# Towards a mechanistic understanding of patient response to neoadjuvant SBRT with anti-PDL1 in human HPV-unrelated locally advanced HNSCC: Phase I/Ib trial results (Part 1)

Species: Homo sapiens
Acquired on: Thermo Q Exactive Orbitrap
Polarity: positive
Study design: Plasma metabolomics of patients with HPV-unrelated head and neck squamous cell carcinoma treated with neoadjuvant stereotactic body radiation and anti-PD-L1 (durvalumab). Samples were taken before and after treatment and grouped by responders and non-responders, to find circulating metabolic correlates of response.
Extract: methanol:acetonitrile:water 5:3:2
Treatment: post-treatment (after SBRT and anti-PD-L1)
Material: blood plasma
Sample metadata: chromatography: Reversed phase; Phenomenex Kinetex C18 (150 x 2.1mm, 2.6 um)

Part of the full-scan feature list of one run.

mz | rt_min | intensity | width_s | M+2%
126.030 | 3.70 | 4.9e4 | 8 | -
162.066 | 3.70 | 4.2e4 | 27 | -
167.056 | 3.70 | 3.7e4 | 21 | -
147.079 | 3.70 | 3.1e4 | 22 | -
114.068 | 3.70 | 2.7e4 | 28 | -
234.098 | 3.70 | 2.4e4 | 25 | -
156.065 | 3.70 | 1.9e4 | 5 | -
115.076 | 3.70 | 1.7e4 | 3 | -
205.096 | 3.70 | 1.6e4 | 4 | -
208.083 | 3.70 | 1.6e4 | 3 | -
113.060 | 3.71 | 4.7e4 | 4 | -
85.053 | 3.71 | 1.7e4 | 3 | -
148.074 | 3.71 | 3.1e4 | 28 | -
704.211 | 3.71 | 2.8e4 | 3 | -
243.099 | 3.71 | 2.4e4 | 4 | -
201.101 | 3.71 | 2.3e4 | 31 | -
269.211 | 3.71 | 1.4e4 | 4 | -
703.213 | 3.72 | 3.4e4 | 4 | -
669.174 | 3.72 | 1.8e4 | 3 | -
112.087 | 3.73 | 2.9e5 | 2 | -
702.213 | 3.73 | 4.3e4 | 6 | -
610.184 | 3.73 | 1.5e4 | 4 | -
170.096 | 3.73 | 1.4e4 | 3 | -
338.341 | 3.74 | 4.9e4 | 4 | -
352.357 | 3.74 | 3.4e4 | 4 | -
668.618 | 3.74 | 2.8e4 | 2 | -
254.248 | 3.74 | 2.6e4 | 12 | -
240.232 | 3.74 | 2.4e4 | 12 | -
268.263 | 3.74 | 2.3e4 | 10 | -
310.310 | 3.74 | 2.1e4 | 3 | -
199.180 | 3.74 | 1.6e4 | 3 | -
366.373 | 3.74 | 1.4e4 | 4 | -
232.119 | 3.74 | 1.8e4 | 2 | -
299.258 | 3.74 | 1.6e4 | 2 | -
824.556 | 3.76 | 1.8e4 | 2 | -
840.524 | 3.77 | 2.6e4 | 4 | -
236.998 | 3.77 | 2.2e4 | 5 | -
866.540 | 3.77 | 1.3e4 | 3 | -
850.553 | 3.78 | 3.8e4 | 2 | -
795.571 | 3.78 | 2.5e4 | 4 | -
226.951 | 3.78 | 2.3e5 | 1 | -
80.949 | 3.78 | 2.1e5 | 10 | -
158.964 | 3.78 | 1.9e5 | 1 | -
86.097 | 3.78 | 1.5e5 | 2 | -
146.117 | 3.78 | 1.3e5 | 1 | -
216.923 | 3.78 | 1.2e5 | 1 | -
768.551 | 3.78 | 9.2e4 | 4 | -
796.580 | 3.78 | 3.9e4 | 4 | -
96.922 | 3.78 | 3.6e4 | 8 | -
744.553 | 3.78 | 3.6e4 | 1 | -
135.003 | 3.78 | 2.6e4 | 4 | -
542.321 | 3.79 | 3.4e5 | 2 | -
808.583 | 3.79 | 3.1e5 | 5 | -
804.551 | 3.79 | 2.1e5 | 3 | -
192.062 | 3.79 | 2.1e5 | 1 | -
116.082 | 3.79 | 8.5e4 | 1 | -
812.615 | 3.79 | 7.9e4 | 2 | -
156.042 | 3.79 | 7.2e4 | 2 | -
108.081 | 3.79 | 6.3e4 | 1 | -
725.557 | 3.79 | 6.3e4 | 2 | -
770.565 | 3.79 | 5.4e4 | 2 | -
217.104 | 3.79 | 5.3e4 | 1 | -
88.113 | 3.79 | 3.0e5 | 1 | -
200.996 | 3.79 | 1.7e5 | 1 | -
122.097 | 3.79 | 1.3e5 | 1 | -
247.166 | 3.79 | 8.7e4 | 1 | -
143.981 | 3.80 | 3.1e5 | 4 | -
180.022 | 3.80 | 2.8e5 | 2 | -
89.009 | 3.80 | 2.4e5 | 4 | -
134.530 | 3.80 | 2.0e5 | 4 | -
82.538 | 3.80 | 1.8e5 | 2 | -
165.991 | 3.80 | 1.5e5 | 4 | -
117.028 | 3.80 | 1.5e5 | 3 | -
188.978 | 3.80 | 1.5e5 | 3 | -
129.536 | 3.80 | 1.4e5 | 1 | -
203.022 | 3.80 | 1.3e5 | 1 | -
102.533 | 3.80 | 1.3e5 | 5 | -
130.035 | 3.80 | 9.5e4 | 1 | -
103.051 | 3.80 | 9.4e4 | 2 | -
418.748 | 3.81 | 3.2e5 | 2 | -
522.345 | 3.81 | 3.0e5 | 3 | -
180.044 | 3.81 | 2.9e5 | 6 | -
132.032 | 3.81 | 2.8e5 | 4 | -
289.630 | 3.81 | 2.8e5 | 2 | -
73.533 | 3.81 | 2.7e5 | 2 | -
140.986 | 3.81 | 2.7e5 | 6 | -
98.962 | 3.81 | 2.7e5 | 5 | -
399.768 | 3.81 | 2.7e5 | 1 | -
94.547 | 3.81 | 2.6e5 | 4 | -
420.763 | 3.81 | 2.5e5 | 4 | -
780.553 | 3.81 | 2.5e5 | 3 | -
120.026 | 3.81 | 2.3e5 | 3 | -
221.994 | 3.81 | 2.3e5 | 7 | -
208.015 | 3.81 | 2.1e5 | 4 | -
354.932 | 3.81 | 2.1e5 | 2 | -
478.329 | 3.81 | 2.0e5 | 4 | -
702.562 | 3.81 | 1.9e5 | 4 | -
400.764 | 3.81 | 1.9e5 | 4 | -
410.761 | 3.81 | 1.9e5 | 3 | -
215.980 | 3.81 | 1.8e5 | 2 | -
